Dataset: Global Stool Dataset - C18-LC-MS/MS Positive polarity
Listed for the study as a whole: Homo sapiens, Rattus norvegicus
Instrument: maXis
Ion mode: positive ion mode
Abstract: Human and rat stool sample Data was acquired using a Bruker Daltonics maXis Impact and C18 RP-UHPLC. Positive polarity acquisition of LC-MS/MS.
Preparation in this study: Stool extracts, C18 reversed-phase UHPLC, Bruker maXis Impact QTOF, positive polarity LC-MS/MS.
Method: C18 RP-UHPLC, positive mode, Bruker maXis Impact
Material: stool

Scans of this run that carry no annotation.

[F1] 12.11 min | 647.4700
335.2548 ... 100.0
647.4711 ... 29.8
336.2587 ... 28.4
335.2944 ... 11.5
337.2629 ... 7.0
237.8914 ... 5.7
288.1423 ... 5.6
561.3812 ... 5.3
155.1060 ... 5.3
299.2538 ... 5.3
335.2104 ... 5.1
107.0904 ... 4.9
332.0910 ... 4.9
240.1778 ... 4.8

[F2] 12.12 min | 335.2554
335.2552 ... 100.0
295.2136 ... 13.7
149.9583 ... 13.5
205.0779 ... 12.8
149.0220 ... 12.1
205.1604 ... 12.1
275.7636 ... 12.1
128.0469 ... 11.5
288.2807 ... 11.5
169.0953 ... 11.2
184.0686 ... 11.2
227.1742 ... 11.2
124.9684 ... 10.8
216.1337 ... 10.2

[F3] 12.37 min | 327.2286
327.2254 ... 100.0
191.1058 ... 13.4
151.1485 ... 13.0
166.1573 ... 12.9
107.0863 ... 12.5
255.2142 ... 11.3
289.1589 ... 11.3
157.0629 ... 10.9
228.1279 ... 10.9
109.0997 ... 10.7
112.1199 ... 10.7
257.1486 ... 10.6
277.1385 ... 10.6
311.1784 ... 10.4

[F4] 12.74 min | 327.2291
327.2252 ... 100.0
261.8974 ... 18.2
217.8831 ... 16.1
149.1399 ... 13.8
243.8795 ... 13.4
141.1274 ... 13.2
202.1706 ... 12.7
246.0604 ... 12.7
54.0013 ... 12.5
230.1892 ... 12.5
222.8509 ... 12.3
111.0847 ... 12.0
116.9723 ... 11.6
92.0622 ... 11.5

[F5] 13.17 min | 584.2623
299.1388 ... 100.0
300.1419 ... 19.4
286.1309 ... 18.6
584.2584 ... 6.2
287.1342 ... 5.1
297.1224 ... 5.0
227.1175 ... 3.9
271.1425 ... 3.8

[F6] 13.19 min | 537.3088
537.3099 ... 100.0
535.3217 ... 9.5
253.1345 ... 6.7
535.4273 ... 4.2
299.1288 ... 3.9
254.1440 ... 3.9
336.3624 ... 3.7
405.2161 ... 3.6
188.1196 ... 3.0
245.2035 ... 2.8
95.0866 ... 2.8
502.5059 ... 2.8
419.2399 ... 2.8
218.1606 ... 2.6

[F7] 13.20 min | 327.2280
327.2282 ... 100.0
256.2605 ... 72.8
258.2653 ... 18.7
131.0832 ... 17.0
241.0967 ... 15.1
136.1179 ... 14.3
165.1135 ... 14.3
228.2209 ... 14.3
257.2741 ... 14.3
284.0640 ... 14.0
157.1027 ... 13.8
285.2727 ... 13.8
94.0717 ... 13.6
109.1033 ... 13.6

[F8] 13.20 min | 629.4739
629.4742 ... 100.0
627.4562 ... 17.9
331.1015 ... 10.3
319.2250 ... 10.2
351.2432 ... 10.2
355.0630 ... 8.1
595.4583 ... 7.8
225.0400 ... 7.4
343.2182 ... 7.4
299.0610 ... 6.7
235.1275 ... 6.3
281.0537 ... 5.9
332.1057 ... 5.8
611.4675 ... 5.5

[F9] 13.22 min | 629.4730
629.4732 ... 100.0
627.4592 ... 14.3
333.2392 ... 9.8
331.0998 ... 9.4
343.2201 ... 9.3
611.4702 ... 9.0
249.1465 ... 6.5
332.1115 ... 6.0
253.1387 ... 5.6
336.2240 ... 5.3
609.4264 ... 5.3
355.0702 ... 5.1
209.1137 ... 5.1
207.1326 ... 4.8

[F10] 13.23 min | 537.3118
537.3101 ... 100.0
535.3200 ... 17.9
323.3468 ... 7.6
127.1534 ... 7.3
353.2643 ... 6.8
153.0927 ... 6.5
123.0384 ... 6.3
463.2135 ... 6.3
502.4762 ... 6.1
96.9193 ... 6.0
113.0966 ... 5.9
141.1652 ... 5.6
171.8673 ... 5.6
215.9907 ... 5.6

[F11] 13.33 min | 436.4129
214.2578 ... 100.0
331.1782 ... 75.5
256.0977 ... 67.9
135.1215 ... 67.0
264.2625 ... 66.0
241.0317 ... 64.2
122.0942 ... 63.2
195.1082 ... 63.2
275.1763 ... 63.2
118.0798 ... 62.3
162.9081 ... 62.3
254.0976 ... 61.3
210.0578 ... 60.4
219.1659 ... 60.4

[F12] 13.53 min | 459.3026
291.1147 ... 100.0
347.1771 ... 79.2
235.0486 ... 77.8
348.1743 ... 22.9
292.1154 ... 21.6
186.8759 ... 18.2
191.1966 ... 15.5
167.0904 ... 15.3
89.9008 ... 15.1
301.1551 ... 14.9
457.3180 ... 14.5
243.2126 ... 13.6
181.0045 ... 13.4
329.2135 ... 13.4

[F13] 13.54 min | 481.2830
481.2816 ... 100.0
264.2767 ... 14.9
323.2001 ... 12.2
113.1388 ... 12.1
105.0719 ... 11.9
135.1100 ... 11.4
297.0435 ... 11.4
188.9958 ... 11.2
177.1264 ... 11.0
114.1029 ... 10.8
279.2304 ... 10.7
365.2520 ... 10.7
155.0169 ... 10.5
190.9025 ... 10.5

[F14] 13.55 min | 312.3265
312.3250 ... 100.0
310.3048 ... 20.0
145.1033 ... 16.8
187.0822 ... 14.3
271.1683 ... 14.3
195.1360 ... 14.1
215.2259 ... 13.7
161.1320 ... 13.3
213.1138 ... 12.7
106.0276 ... 12.5
213.1401 ... 12.1
265.2729 ... 11.9
187.1426 ... 11.5
130.1269 ... 11.4

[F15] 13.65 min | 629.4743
629.4727 ... 100.0
331.1102 ... 13.8
627.4445 ... 12.3
352.2411 ... 11.9
613.4720 ... 10.8
284.8109 ... 10.7
343.1027 ... 10.6
351.2472 ... 9.4
179.1825 ... 9.3
337.2286 ... 9.0
433.1341 ... 8.7
218.9041 ... 8.4
355.2732 ... 8.2
344.8232 ... 8.1

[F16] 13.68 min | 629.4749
629.4730 ... 100.0
627.4648 ... 22.2
331.1047 ... 14.2
351.2416 ... 11.7
350.2345 ... 8.3
337.2339 ... 7.9
245.2361 ... 7.3
175.2189 ... 7.2
613.4814 ... 7.1
197.1180 ... 7.0
296.6840 ... 6.6
125.0951 ... 6.5
325.3442 ... 6.3
165.1229 ... 6.2

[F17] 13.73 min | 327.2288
327.2275 ... 100.0
325.2118 ... 19.3
228.9008 ... 13.3
165.1101 ... 11.3
235.8930 ... 11.1
90.0157 ... 10.5
243.8819 ... 9.7
251.9065 ... 8.8
118.9736 ... 8.4
261.8962 ... 7.9
281.1535 ... 7.6
233.8964 ... 7.2
105.0698 ... 7.1
154.1297 ... 7.1

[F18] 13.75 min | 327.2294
327.2296 ... 100.0
325.2122 ... 13.4
116.9694 ... 13.1
132.9973 ... 10.9
220.8693 ... 10.4
218.8893 ... 9.9
121.1012 ... 9.6
186.2187 ... 8.6
189.0805 ... 8.3
263.8802 ... 8.3
116.0646 ... 8.0
262.8857 ... 7.8
115.9647 ... 7.6
248.8839 ... 7.5

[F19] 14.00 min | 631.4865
631.4883 ... 100.0
353.2647 ... 17.3
335.2204 ... 16.8
351.2490 ... 15.9
575.4039 ... 15.3
408.8014 ... 14.6
370.3566 ... 13.5
629.4822 ... 13.5
146.0938 ... 13.4
158.9681 ... 12.1
337.1287 ... 12.1
495.2661 ... 12.1
337.2177 ... 11.4
366.2862 ... 11.2

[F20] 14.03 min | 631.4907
631.4894 ... 100.0
158.9671 ... 15.6
629.4688 ... 14.0
353.2631 ... 13.8
629.5169 ... 13.2
137.1299 ... 11.1
525.5025 ... 11.1
199.1269 ... 10.1
343.1070 ... 10.1
571.6337 ... 9.9
618.2712 ... 9.9
286.2628 ... 9.8
175.9617 ... 9.6
265.1920 ... 9.5

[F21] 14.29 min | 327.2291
327.2282 ... 100.0
243.8834 ... 24.3
325.2141 ... 18.5
222.8645 ... 16.4
165.1141 ... 15.3
228.8938 ... 13.2
210.8831 ... 13.1
192.8772 ... 13.0
215.8934 ... 12.6
233.9008 ... 12.3
235.9005 ... 12.3
90.9745 ... 11.7
232.8578 ... 10.2
230.8627 ... 10.1

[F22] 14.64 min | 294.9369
115.9637 ... 100.0
117.9603 ... 78.0
229.9592 ... 23.0
158.9611 ... 16.5
119.9565 ... 15.0
133.9758 ... 14.7
211.9455 ... 14.7
116.9628 ... 12.4
247.9679 ... 11.3
118.9587 ... 9.9
187.9616 ... 9.4
278.1687 ... 8.1
116.0476 ... 7.8
135.9729 ... 7.8

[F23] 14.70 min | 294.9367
115.9636 ... 100.0
117.9588 ... 75.4
229.9578 ... 46.3
137.9691 ... 21.0
98.9583 ... 20.6
119.9554 ... 16.0
211.9402 ... 14.6
213.9408 ... 14.4
277.2179 ... 13.5
160.0363 ... 12.8
118.9606 ... 12.5
291.1429 ... 12.5
173.0993 ... 12.3
133.9740 ... 11.4

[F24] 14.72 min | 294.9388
115.9649 ... 100.0
117.9582 ... 62.0
229.9565 ... 49.7
158.9626 ... 41.9
185.9639 ... 29.4
118.9640 ... 19.2
249.9594 ... 19.0
211.9457 ... 16.1
231.9569 ... 15.0
114.0944 ... 14.4
135.9699 ... 12.4
254.1673 ... 12.2
192.1709 ... 11.5
233.0872 ... 11.3

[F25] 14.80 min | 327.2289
327.2279 ... 100.0
215.8898 ... 33.1
325.2096 ... 22.9
220.8656 ... 20.7
245.8766 ... 18.3
235.8909 ... 15.6
261.8922 ... 15.5
228.8966 ... 14.6
251.9055 ... 13.9
233.9018 ... 13.0
194.8626 ... 12.2
230.8612 ... 12.0
240.8699 ... 11.9
192.8765 ... 11.6

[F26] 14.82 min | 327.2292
327.2296 ... 100.0
243.8835 ... 26.0
220.8676 ... 21.1
325.2129 ... 18.4
228.8930 ... 14.9
158.9931 ... 12.4
264.8945 ... 12.3
215.8881 ... 12.0
217.8860 ... 10.9
115.9620 ... 10.7
230.8649 ... 9.3
192.8727 ... 9.2
235.8966 ... 9.2
212.8751 ... 8.8

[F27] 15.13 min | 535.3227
535.3251 ... 100.0
318.7997 ... 25.6
363.7967 ... 23.6
381.8092 ... 22.5
274.8269 ... 21.2
351.1340 ... 20.6
318.8267 ... 20.1
158.9679 ... 19.8
291.8001 ... 19.2
422.1958 ... 19.0
287.1074 ... 18.4
418.8127 ... 17.9
265.9953 ... 17.6
78.9058 ... 17.3

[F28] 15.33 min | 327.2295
327.2286 ... 100.0
325.2140 ... 21.9
238.8786 ... 16.8
243.8842 ... 14.6
215.8894 ... 13.8
192.8716 ... 13.7
186.2188 ... 13.5
245.8732 ... 13.4
202.8619 ... 13.0
218.8849 ... 12.9
228.8954 ... 12.2
233.9033 ... 11.8
263.8882 ... 11.8
210.8814 ... 11.6

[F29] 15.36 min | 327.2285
327.2284 ... 100.0
215.8898 ... 28.7
233.9005 ... 23.3
210.8825 ... 19.9
243.8845 ... 16.8
220.8664 ... 14.4
245.8771 ... 14.4
217.8921 ... 13.1
117.9624 ... 12.7
192.8705 ... 12.7
261.8939 ... 11.1
235.8947 ... 10.4
222.8580 ... 9.8
193.8717 ... 9.4

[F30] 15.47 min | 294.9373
115.9632 ... 100.0
117.9591 ... 64.2
213.9456 ... 23.0
229.9567 ... 22.5
119.9524 ... 14.9
231.9521 ... 12.5
252.9646 ... 11.6
211.9494 ... 11.1
249.9689 ... 11.1
187.9615 ... 9.5
119.0842 ... 9.0
251.0649 ... 8.6
184.9975 ... 8.1
165.1254 ... 7.7
